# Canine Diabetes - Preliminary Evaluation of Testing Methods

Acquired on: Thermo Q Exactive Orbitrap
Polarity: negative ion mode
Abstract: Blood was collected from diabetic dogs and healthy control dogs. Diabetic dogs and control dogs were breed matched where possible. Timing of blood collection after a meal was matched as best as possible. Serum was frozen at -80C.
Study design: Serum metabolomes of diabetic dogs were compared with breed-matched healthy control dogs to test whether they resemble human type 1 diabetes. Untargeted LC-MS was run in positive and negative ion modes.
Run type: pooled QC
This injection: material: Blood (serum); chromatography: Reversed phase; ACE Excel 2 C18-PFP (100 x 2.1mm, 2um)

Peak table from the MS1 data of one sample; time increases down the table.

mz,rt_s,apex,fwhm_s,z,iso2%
88.899,194,1.3e5,3,-,-
134.036,194,3.4e4,3,-,-
374.913,195,5.6e4,212,-,-
89.077,195,8.0e4,4,-,-
203.983,196,4.0e4,44,-,-
278.980,198,7.2e4,201,-,-
92.007,198,1.7e5,62,-,-
118.992,198,3.3e4,2,-,-
89.075,199,9.0e4,2,-,-
88.901,200,6.6e4,2,-,-
248.054,202,9.7e4,5,-,-
132.995,202,1.0e5,8,-,-
97.004,202,4.0e4,5,-,-
322.061,202,3.6e4,3,-,-
117.019,202,4.8e4,3,-,-
88.901,202,4.8e4,1,-,-
119.947,202,4.8e4,7,-,-
254.074,202,2.0e5,5,-,-
266.945,202,4.1e4,7,-,-
310.025,202,3.4e4,3,-,-
180.067,203,2.6e5,5,-,-
212.967,203,3.4e4,6,-,-
288.950,203,3.4e4,4,-,-
89.075,203,1.2e5,3,-,-
316.044,203,7.0e4,4,-,-
248.087,203,4.2e4,4,-,-
88.899,203,1.0e5,1,-,-
210.972,203,5.8e4,4,-,-
100.988,204,1.6e5,18,-,-
89.076,204,7.9e4,2,-,-
298.917,204,2.0e5,223,-,-
88.965,206,2.4e5,6,-,-
118.987,206,8.4e4,214,-,-
89.010,207,2.4e5,19,-,-
231.955,207,3.9e4,2,-,-
258.915,207,3.5e4,2,-,-
89.075,208,1.4e5,3,-,-
222.936,208,1.1e5,234,-,-
88.899,209,1.1e5,2,-,-
89.077,209,6.1e4,1,-,-
